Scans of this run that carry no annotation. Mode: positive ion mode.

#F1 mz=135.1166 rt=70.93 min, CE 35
```text
(92.9351, 312)
(106.9789, 1000)
(118.9764, 119)
```

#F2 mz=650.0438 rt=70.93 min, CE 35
```text
(219.0506, 228)
(272.0339, 255)
(321.1448, 181)
(425.3734, 149)
(426.7104, 325)
(437.0947, 1000)
(438.2443, 151)
(454.2514, 183)
(487.1557, 164)
(519.3294, 330)
(535.1561, 164)
(561.4282, 209)
(562.0969, 162)
(573.3431, 203)
(585.8387, 323)
(588.2166, 189)
(594.0629, 167)
(613.6530, 140)
(616.5134, 152)
(631.0350, 535)
(631.7763, 196)
(632.4105, 271)
```

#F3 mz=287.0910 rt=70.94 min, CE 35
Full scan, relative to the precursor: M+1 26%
```text
(202.9835, 1000)
```

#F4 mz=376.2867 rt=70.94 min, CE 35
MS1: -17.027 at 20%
```text
(111.0631, 184)
(152.9319, 124)
(240.0649, 148)
(240.8515, 94)
(249.2950, 124)
(249.9739, 166)
(258.3020, 156)
(270.2548, 142)
(275.1248, 321)
(284.0309, 106)
(291.9783, 224)
(305.2246, 155)
(313.3914, 396)
(317.1792, 154)
(325.3780, 160)
(327.1775, 390)
(333.0459, 219)
(334.9016, 420)
(341.2178, 371)
(349.0018, 235)
(358.3149, 1000)
(359.1387, 729)
```

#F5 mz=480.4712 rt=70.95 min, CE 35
```text
(156.1459, 91)
(165.2165, 110)
(186.7774, 75)
(195.1774, 83)
(294.2366, 102)
(306.0380, 133)
(317.2448, 74)
(323.1045, 106)
(362.7675, 103)
(374.3776, 113)
(375.3540, 75)
(408.3665, 89)
(417.2811, 86)
(420.4544, 189)
(421.3296, 135)
(423.3250, 119)
(435.4083, 112)
(437.1780, 85)
(444.3523, 81)
(445.4041, 93)
(462.2788, 421)
(463.1595, 1000)
```

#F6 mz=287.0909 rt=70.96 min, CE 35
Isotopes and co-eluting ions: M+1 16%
```text
(202.9861, 1000)
```

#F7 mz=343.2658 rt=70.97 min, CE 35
```text
(307.1488, 50)
(314.3335, 121)
(315.3174, 50)
(325.1561, 1000)
```

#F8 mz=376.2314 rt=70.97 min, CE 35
```text
(132.9082, 76)
(149.1410, 80)
(176.9855, 119)
(246.2012, 84)
(247.7502, 119)
(254.8772, 80)
(257.0706, 210)
(272.7180, 148)
(286.3538, 106)
(298.6852, 134)
(300.2265, 119)
(306.3251, 158)
(319.0605, 109)
(327.1569, 145)
(333.2501, 85)
(338.3684, 72)
(344.3551, 278)
(348.4270, 275)
(352.6846, 106)
(358.4057, 1000)
(359.3204, 217)
(372.0308, 71)
```

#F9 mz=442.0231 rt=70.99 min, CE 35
```text
(180.9409, 253)
(211.0296, 269)
(237.2155, 258)
(249.1397, 420)
(269.0616, 410)
(309.1963, 308)
(315.3372, 357)
(321.0498, 208)
(323.1360, 415)
(325.7909, 227)
(337.3555, 212)
(343.3157, 212)
(353.2350, 386)
(354.8815, 224)
(367.4388, 219)
(383.1019, 297)
(395.9169, 596)
(401.2945, 532)
(405.2646, 235)
(409.1184, 332)
(423.2470, 1000)
(424.3945, 754)
```

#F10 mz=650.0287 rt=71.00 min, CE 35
```text
(271.0744, 124)
(272.0137, 135)
(315.0461, 90)
(316.2676, 102)
(384.6683, 82)
(391.3336, 99)
(393.6978, 139)
(399.0377, 100)
(405.7702, 86)
(431.2913, 90)
(437.1948, 1000)
(438.1970, 151)
(451.3042, 83)
(453.2150, 442)
(465.3256, 130)
(519.3024, 171)
(575.5479, 162)
(593.2560, 162)
(619.0373, 112)
(626.4647, 123)
(631.1202, 368)
(632.3213, 270)
```

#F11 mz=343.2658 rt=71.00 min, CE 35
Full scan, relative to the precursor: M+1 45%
```text
(314.3290, 119)
(325.1642, 1000)
```

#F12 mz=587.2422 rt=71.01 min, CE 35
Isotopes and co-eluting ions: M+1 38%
```text
(283.2767, 104)
(305.2318, 151)
(345.3067, 53)
(359.2852, 53)
(361.3423, 52)
(369.2831, 57)
(377.2233, 55)
(387.3563, 71)
(404.3404, 85)
(405.2723, 1000)
(406.3088, 134)
(407.2944, 61)
(514.2816, 83)
(515.3690, 92)
(525.3115, 106)
(543.3790, 93)
(559.2868, 182)
(568.5950, 48)
(569.2544, 327)
(570.2546, 45)
(571.5159, 52)
(572.3055, 90)
```

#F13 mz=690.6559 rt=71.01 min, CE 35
```text
(256.1950, 209)
(315.1657, 221)
(368.3347, 317)
(405.3245, 225)
(419.4522, 296)
(451.3035, 284)
(464.2924, 296)
(477.2060, 271)
(496.1791, 610)
(514.5080, 334)
(526.7000, 485)
(529.4539, 233)
(540.2664, 434)
(555.3046, 310)
(580.2697, 234)
(630.2478, 236)
(637.2651, 209)
(644.1990, 333)
(646.2751, 234)
(668.3737, 598)
(672.5521, 1000)
(676.2233, 325)
```

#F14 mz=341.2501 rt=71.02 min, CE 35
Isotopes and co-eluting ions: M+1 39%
```text
(135.1573, 51)
(247.2808, 50)
(305.2956, 51)
(323.2449, 1000)
```

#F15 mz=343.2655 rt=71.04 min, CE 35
```text
(307.2020, 41)
(314.3574, 119)
(315.3643, 46)
(325.1847, 1000)
```

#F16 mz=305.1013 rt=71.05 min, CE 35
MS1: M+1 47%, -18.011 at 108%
```text
(203.0450, 1000)
```

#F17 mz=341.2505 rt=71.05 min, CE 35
```text
(323.2314, 1000)
```

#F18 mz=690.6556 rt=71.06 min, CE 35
```text
(215.2493, 425)
(237.0746, 314)
(296.0892, 499)
(354.2163, 557)
(358.8866, 715)
(368.2861, 558)
(378.0475, 312)
(502.1046, 896)
(511.3844, 406)
(543.2931, 312)
(556.7230, 314)
(560.3657, 298)
(600.8049, 649)
(602.8530, 700)
(604.2499, 394)
(618.8277, 692)
(637.2390, 1000)
(646.1977, 403)
(649.2487, 317)
(658.1880, 452)
(672.1473, 807)
(673.5992, 805)
```

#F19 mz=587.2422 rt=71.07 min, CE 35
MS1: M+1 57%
```text
(283.1732, 78)
(305.2035, 191)
(345.1493, 58)
(359.2213, 41)
(361.2694, 53)
(369.2046, 69)
(377.3145, 52)
(387.2850, 52)
(405.1947, 1000)
(406.1452, 157)
(407.2711, 53)
(514.2510, 96)
(515.3530, 75)
(525.2100, 77)
(543.3837, 105)
(559.2790, 172)
(569.2960, 312)
(570.3785, 41)
(572.3351, 81)
```

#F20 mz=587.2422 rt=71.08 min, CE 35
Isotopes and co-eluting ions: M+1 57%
```text
(283.2256, 102)
(284.2023, 58)
(305.1777, 151)
(306.3156, 60)
(346.2365, 60)
(360.2824, 58)
(361.2798, 62)
(369.1336, 63)
(370.1749, 64)
(377.3683, 72)
(405.2315, 758)
(406.1896, 1000)
(407.1646, 183)
(408.3243, 74)
(515.2885, 76)
(516.3845, 75)
(544.3255, 134)
(559.7670, 112)
(560.4007, 198)
(569.3293, 124)
(570.2863, 403)
(573.2719, 111)
```

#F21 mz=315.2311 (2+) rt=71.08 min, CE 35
```text
(171.1641, 56)
(173.0357, 79)
(209.1494, 56)
(225.2120, 74)
(241.1323, 41)
(255.1049, 193)
(265.2378, 332)
(269.2039, 62)
(271.1689, 48)
(273.1722, 48)
(283.1273, 1000)
(286.3712, 81)
(296.6075, 428)
(297.2569, 437)
(298.2125, 50)
```

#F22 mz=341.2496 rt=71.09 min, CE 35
```text
(135.0853, 44)
(247.3013, 49)
(323.2165, 1000)
```

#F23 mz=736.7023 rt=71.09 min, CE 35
```text
(271.1246, 1000)
(282.0222, 149)
(380.3903, 128)
(406.0614, 204)
(407.1776, 122)
(433.3728, 263)
(436.4071, 204)
(456.0203, 164)
(465.5203, 250)
(487.7727, 262)
(508.4692, 190)
(513.4754, 231)
(522.3774, 304)
(560.2746, 122)
(603.4756, 201)
(605.2529, 142)
(651.4568, 183)
(700.1811, 163)
(705.7006, 169)
(709.5270, 147)
(718.3436, 263)
(719.4761, 156)
```

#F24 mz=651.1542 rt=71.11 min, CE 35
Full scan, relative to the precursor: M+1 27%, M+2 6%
```text
(271.0948, 942)
(272.1473, 974)
(404.0648, 80)
(433.9803, 90)
(476.2386, 77)
(518.9808, 276)
(520.1318, 1000)
(566.1605, 74)
(633.5557, 54)
```

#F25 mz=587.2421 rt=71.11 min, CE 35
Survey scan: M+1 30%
```text
(283.2767, 100)
(305.1828, 213)
(306.1820, 91)
(345.2191, 91)
(346.2318, 77)
(369.2202, 86)
(377.2338, 69)
(405.2377, 1000)
(406.2322, 986)
(407.1746, 159)
(514.3935, 87)
(515.2592, 129)
(516.3016, 89)
(525.2854, 72)
(543.3457, 105)
(544.3342, 127)
(559.2070, 165)
(560.3226, 184)
(569.3311, 238)
(570.3777, 396)
(572.2831, 98)
(573.3851, 83)
```

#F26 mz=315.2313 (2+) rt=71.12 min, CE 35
```text
(147.0822, 56)
(173.0923, 51)
(175.0954, 42)
(209.1382, 45)
(223.1393, 68)
(225.1282, 78)
(241.1655, 66)
(255.2376, 149)
(265.1432, 347)
(269.0197, 100)
(271.1743, 49)
(273.0827, 41)
(283.2726, 1000)
(286.3018, 103)
(287.2296, 66)
(296.4329, 447)
(297.2344, 635)
(300.2261, 65)
```

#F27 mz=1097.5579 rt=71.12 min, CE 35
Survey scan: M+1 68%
```text
(773.3793, 505)
(899.4933, 60)
(935.3213, 1000)
```

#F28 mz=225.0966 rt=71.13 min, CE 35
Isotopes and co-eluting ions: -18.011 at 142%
```text
(104.9937, 47)
(133.0597, 46)
(137.1439, 41)
(147.1447, 84)
(161.0201, 52)
(165.0331, 138)
(169.0336, 706)
(178.9938, 167)
(182.9865, 141)
(183.9766, 321)
(188.9140, 158)
(197.1279, 171)
(207.0675, 1000)
(208.0823, 132)
(209.0207, 158)
(210.0932, 72)
```

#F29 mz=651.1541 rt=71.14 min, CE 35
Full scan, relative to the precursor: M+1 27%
```text
(271.0278, 1000)
(433.0808, 54)
(475.1099, 41)
(519.1788, 653)
(565.1166, 52)
```

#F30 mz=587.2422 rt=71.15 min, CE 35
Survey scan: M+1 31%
```text
(283.2072, 92)
(284.1856, 67)
(305.1738, 234)
(306.2322, 95)
(345.1608, 70)
(361.3671, 64)
(370.2081, 66)
(377.2219, 60)
(405.2650, 871)
(406.2230, 1000)
(407.1232, 174)
(515.2881, 125)
(516.3203, 110)
(526.2842, 112)
(543.3337, 54)
(544.3903, 130)
(559.2953, 94)
(560.3928, 185)
(569.4084, 195)
(570.3018, 419)
(572.2611, 55)
(573.3502, 97)
```

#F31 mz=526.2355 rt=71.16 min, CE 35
```text
(179.1178, 160)
(191.2174, 134)
(239.2035, 186)
(251.9554, 121)
(268.0943, 179)
(352.2577, 231)
(360.3453, 386)
(361.8022, 134)
(367.3798, 172)
(375.3591, 184)
(381.3680, 179)
(388.3291, 140)
(402.2191, 179)
(420.1784, 147)
(421.9805, 190)
(436.1093, 114)
(463.1635, 371)
(464.1898, 127)
(466.4453, 442)
(508.1428, 1000)
(508.9239, 484)
(517.2964, 230)
```

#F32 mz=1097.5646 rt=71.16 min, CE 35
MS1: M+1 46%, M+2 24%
```text
(651.4642, 43)
(683.4532, 75)
(755.3250, 44)
(773.3031, 692)
(815.4576, 64)
(899.5320, 117)
(917.3545, 53)
(934.8381, 180)
(935.5024, 1000)
(1061.3733, 63)
```

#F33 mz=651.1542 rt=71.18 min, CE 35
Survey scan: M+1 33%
```text
(271.0582, 1000)
(433.0925, 44)
(519.0509, 559)
(565.0367, 49)
```

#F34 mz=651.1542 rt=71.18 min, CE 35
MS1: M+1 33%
```text
(271.0844, 1000)
(272.0559, 780)
(433.2111, 42)
(434.1077, 73)
(519.1232, 284)
(520.1505, 821)
(566.0754, 66)
```

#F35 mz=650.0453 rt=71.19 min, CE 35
```text
(271.1062, 115)
(368.1337, 56)
(403.3085, 72)
(419.2100, 76)
(425.3435, 245)
(437.1816, 1000)
(438.3411, 165)
(453.1628, 225)
(465.4063, 151)
(466.1599, 50)
(487.1425, 91)
(491.1898, 52)
(499.0892, 64)
(518.8628, 118)
(530.7519, 63)
(587.2897, 61)
(589.3844, 105)
(593.3665, 99)
(604.2907, 68)
(606.4040, 110)
(631.3630, 379)
(632.4546, 83)
```

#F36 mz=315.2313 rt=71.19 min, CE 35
```text
(173.2001, 54)
(186.9243, 42)
(203.1646, 45)
(255.0175, 204)
(265.2863, 372)
(269.0300, 70)
(271.1148, 66)
(283.2460, 1000)
(286.2865, 75)
(287.2690, 64)
(297.2326, 640)
(298.0815, 54)
(300.1367, 67)
```

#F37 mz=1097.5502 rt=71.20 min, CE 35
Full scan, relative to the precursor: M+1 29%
```text
(772.7605, 56)
(773.3817, 603)
(815.3574, 50)
(881.3525, 53)
(899.4252, 56)
(934.8263, 92)
(935.4399, 1000)
(1061.3011, 68)
```

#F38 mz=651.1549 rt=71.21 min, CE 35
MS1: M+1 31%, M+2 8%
```text
(271.1382, 1000)
(433.0412, 47)
(519.1050, 547)
(565.0930, 53)
```

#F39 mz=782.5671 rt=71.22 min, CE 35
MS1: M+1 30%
```text
(313.2769, 156)
(349.3022, 166)
(395.4142, 288)
(439.3848, 155)
(502.3801, 987)
(520.5468, 399)
(543.8362, 128)
(574.2030, 426)
(577.9701, 185)
(585.2213, 359)
(608.3717, 380)
(626.4553, 362)
(630.2350, 144)
(649.8189, 180)
(666.9171, 240)
(681.8366, 214)
(691.4088, 761)
(710.5028, 280)
(711.6320, 221)
(717.8269, 113)
(735.3702, 183)
(764.3315, 1000)
```

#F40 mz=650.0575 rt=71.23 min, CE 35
```text
(239.0680, 76)
(243.2205, 96)
(270.9366, 179)
(317.1754, 70)
(319.2025, 70)
(357.3616, 107)
(425.2885, 374)
(426.4033, 104)
(437.2946, 1000)
(438.2836, 246)
(453.1888, 508)
(465.3139, 197)
(490.3894, 77)
(501.2679, 76)
(519.7116, 76)
(544.4163, 132)
(552.2859, 72)
(591.0899, 104)
(603.2392, 147)
(613.8200, 109)
(631.4330, 104)
(632.0751, 340)
```

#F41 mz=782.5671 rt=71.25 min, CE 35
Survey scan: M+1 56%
```text
(221.0411, 157)
(270.9547, 135)
(323.0048, 98)
(337.0965, 136)
(343.1324, 107)
(348.0731, 146)
(385.4407, 270)
(502.5585, 272)
(529.1850, 125)
(540.1469, 98)
(620.3953, 307)
(623.4512, 92)
(650.5214, 86)
(651.3078, 203)
(692.1582, 122)
(706.1820, 251)
(718.5921, 103)
(719.6515, 190)
(723.3831, 75)
(738.6523, 70)
(764.4385, 1000)
(765.6265, 206)
```

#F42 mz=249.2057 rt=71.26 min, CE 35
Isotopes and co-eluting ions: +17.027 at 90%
```text
(100.9107, 70)
(114.9536, 205)
(117.0585, 54)
(172.9920, 1000)
(174.9147, 100)
(231.0998, 257)
(234.0168, 149)
```

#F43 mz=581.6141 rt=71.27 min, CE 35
```text
(286.9163, 345)
(331.3094, 172)
(417.1913, 530)
(447.0917, 166)
(448.8660, 201)
(456.3860, 171)
(483.1172, 170)
(493.1464, 188)
(497.0544, 205)
(505.3006, 223)
(507.3305, 415)
(512.5784, 204)
(519.2283, 328)
(521.2669, 220)
(532.2105, 200)
(535.4730, 319)
(538.3804, 156)
(540.9844, 163)
(545.1190, 632)
(563.2824, 1000)
(564.2966, 719)
(565.4656, 221)
```

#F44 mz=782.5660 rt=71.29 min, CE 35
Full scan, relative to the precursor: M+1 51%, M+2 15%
```text
(343.1342, 339)
(387.1187, 415)
(402.2382, 333)
(403.1837, 370)
(408.3826, 310)
(473.4156, 619)
(502.2679, 280)
(502.9932, 313)
(520.1609, 264)
(555.2553, 423)
(578.6074, 1000)
(583.1586, 296)
(607.4528, 339)
(620.7025, 250)
(648.1052, 349)
(701.4426, 778)
(705.3327, 325)
(710.3135, 280)
(744.6266, 369)
(755.3314, 595)
(763.8305, 679)
(764.8100, 652)
```

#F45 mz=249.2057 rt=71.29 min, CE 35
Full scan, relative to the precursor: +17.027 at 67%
```text
(100.9814, 63)
(114.9444, 316)
(116.9721, 127)
(173.0968, 1000)
(174.8819, 98)
(191.0975, 68)
(221.1136, 45)
(231.0674, 316)
(234.1439, 356)
```

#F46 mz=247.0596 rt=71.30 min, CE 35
```text
(232.0080, 1000)
```

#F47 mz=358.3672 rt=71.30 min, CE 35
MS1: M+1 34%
```text
(314.3327, 61)
(340.3781, 1000)
```

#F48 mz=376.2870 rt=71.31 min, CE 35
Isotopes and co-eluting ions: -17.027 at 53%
```text
(151.9957, 114)
(166.0437, 95)
(193.0617, 185)
(204.2352, 87)
(238.0624, 91)
(240.9492, 99)
(260.2271, 76)
(275.2737, 157)
(282.9427, 75)
(284.1562, 105)
(288.1101, 76)
(313.3559, 1000)
(314.3145, 86)
(318.8267, 280)
(332.3060, 122)
(333.7018, 166)
(340.2174, 123)
(341.2445, 465)
(348.9356, 100)
(358.3425, 864)
(359.3033, 563)
(361.4460, 128)
```

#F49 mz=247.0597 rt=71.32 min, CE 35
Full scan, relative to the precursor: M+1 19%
```text
(231.9657, 1000)
```

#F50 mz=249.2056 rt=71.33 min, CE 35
```text
(100.9610, 69)
(114.9655, 288)
(116.8830, 151)
(172.9227, 1000)
(174.9802, 115)
(203.1662, 48)
(231.0533, 273)
(234.0360, 427)
```

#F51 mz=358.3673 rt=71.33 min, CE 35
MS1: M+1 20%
```text
(106.0317, 42)
(314.3670, 50)
(340.3388, 1000)
```

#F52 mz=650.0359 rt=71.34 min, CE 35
```text
(233.2449, 96)
(290.1192, 102)
(295.2815, 72)
(301.3423, 78)
(425.3644, 1000)
(426.2957, 320)
(437.3891, 341)
(453.4290, 422)
(465.3732, 311)
(466.2669, 102)
(474.4376, 89)
(488.2622, 78)
(503.5864, 70)
(505.5623, 63)
(508.4001, 60)
(536.5536, 86)
(554.7316, 67)
(586.9286, 105)
(603.9832, 106)
(617.2635, 80)
(618.5507, 73)
(631.5547, 150)
```

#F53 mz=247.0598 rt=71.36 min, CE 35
```text
(232.0357, 1000)
```

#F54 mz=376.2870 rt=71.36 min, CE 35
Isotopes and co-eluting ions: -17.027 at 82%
```text
(111.1058, 145)
(151.0350, 498)
(169.2172, 133)
(182.9591, 262)
(208.0304, 127)
(229.1465, 247)
(257.8937, 145)
(263.9719, 121)
(300.2175, 126)
(305.1320, 161)
(313.1905, 853)
(314.2059, 411)
(317.0323, 198)
(327.0865, 612)
(332.7101, 162)
(341.3040, 409)
(347.0596, 132)
(349.3286, 202)
(358.0081, 691)
(359.1076, 1000)
(359.8523, 245)
(365.8256, 193)
```

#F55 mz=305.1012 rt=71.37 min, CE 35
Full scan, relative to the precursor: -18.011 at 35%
```text
(203.0294, 1000)
```

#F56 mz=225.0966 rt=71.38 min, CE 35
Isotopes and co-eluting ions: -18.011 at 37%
```text
(100.0067, 42)
(104.9401, 82)
(147.0415, 88)
(163.0569, 61)
(165.0443, 68)
(169.0844, 109)
(179.0487, 208)
(182.9442, 138)
(183.9249, 350)
(189.1544, 73)
(197.1366, 207)
(207.1142, 1000)
(208.1448, 119)
(209.0221, 120)
```

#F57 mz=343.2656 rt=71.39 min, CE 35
```text
(307.1841, 51)
(314.3576, 151)
(325.2283, 1000)
```

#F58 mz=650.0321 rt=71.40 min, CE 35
```text
(270.9331, 464)
(348.2853, 169)
(355.2455, 145)
(361.9688, 173)
(391.2031, 200)
(425.2454, 469)
(426.3281, 196)
(437.2816, 1000)
(441.0195, 129)
(453.2719, 562)
(454.2604, 185)
(465.4094, 413)
(505.5119, 228)
(519.4030, 242)
(534.1941, 139)
(564.5752, 182)
(575.7504, 188)
(589.1255, 225)
(593.0838, 266)
(614.9259, 154)
(623.3928, 141)
(631.3199, 175)
```

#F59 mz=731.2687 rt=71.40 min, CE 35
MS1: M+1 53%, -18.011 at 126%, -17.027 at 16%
```text
(339.1478, 172)
(346.2751, 239)
(388.6612, 216)
(412.0939, 251)
(448.9303, 298)
(487.2448, 272)
(517.5250, 180)
(519.1879, 285)
(568.7122, 1000)
(569.5735, 291)
(578.5782, 325)
(629.1334, 253)
(633.5212, 217)
(645.0480, 167)
(671.0820, 158)
(679.6035, 475)
(685.3415, 441)
(689.4546, 169)
(695.4194, 440)
(702.3792, 237)
(707.8096, 203)
(712.2958, 504)
```

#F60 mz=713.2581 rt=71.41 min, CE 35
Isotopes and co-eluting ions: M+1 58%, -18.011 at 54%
```text
(259.1311, 229)
(276.2092, 317)
(296.8698, 198)
(311.2411, 184)
(321.2308, 715)
(323.2444, 284)
(337.2202, 151)
(341.1450, 548)
(354.3959, 178)
(369.3680, 264)
(392.7626, 187)
(403.1798, 205)
(433.2675, 152)
(467.0524, 171)
(469.3442, 304)
(501.2136, 242)
(518.9479, 1000)
(541.2961, 234)
(641.2911, 204)
(652.3572, 198)
(665.1649, 361)
(695.4246, 622)
```

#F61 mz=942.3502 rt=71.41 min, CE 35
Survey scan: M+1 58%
```text
(387.1790, 243)
(609.3323, 166)
(631.3024, 433)
(676.3746, 570)
(690.4958, 441)
(691.1166, 510)
(780.3705, 654)
(888.3652, 662)
(899.3844, 240)
(924.7322, 1000)
```

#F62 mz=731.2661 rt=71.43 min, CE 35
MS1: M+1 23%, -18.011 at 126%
```text
(281.0074, 215)
(310.9544, 175)
(332.2043, 206)
(375.8493, 191)
(427.3610, 142)
(549.0939, 183)
(554.1871, 240)
(563.1714, 134)
(569.1635, 1000)
(570.0561, 198)
(585.6344, 157)
(588.9539, 198)
(601.5128, 158)
(629.0922, 256)
(640.9184, 150)
(643.3748, 230)
(686.8990, 496)
(689.5550, 189)
(695.7252, 345)
(713.0638, 768)
(713.9093, 339)
(721.5034, 182)
```

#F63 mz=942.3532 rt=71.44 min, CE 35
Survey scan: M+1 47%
```text
(271.2322, 284)
(308.3086, 241)
(646.1911, 642)
(780.0908, 1000)
(790.0956, 429)
(794.6682, 577)
(853.5555, 310)
(856.2327, 199)
(896.0682, 348)
(902.5905, 661)
(906.6045, 201)
```

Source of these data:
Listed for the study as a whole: Petroselinum crispum, blank sample
MS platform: LTQ-FT (Thermo Fisher Scientific)
This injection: treatment: greenhouse grown, 15N labeled; cultivar: Paramount; organism: Petroselinum crispum; tissue: shoot
Title: LC-MS analysis of parsley
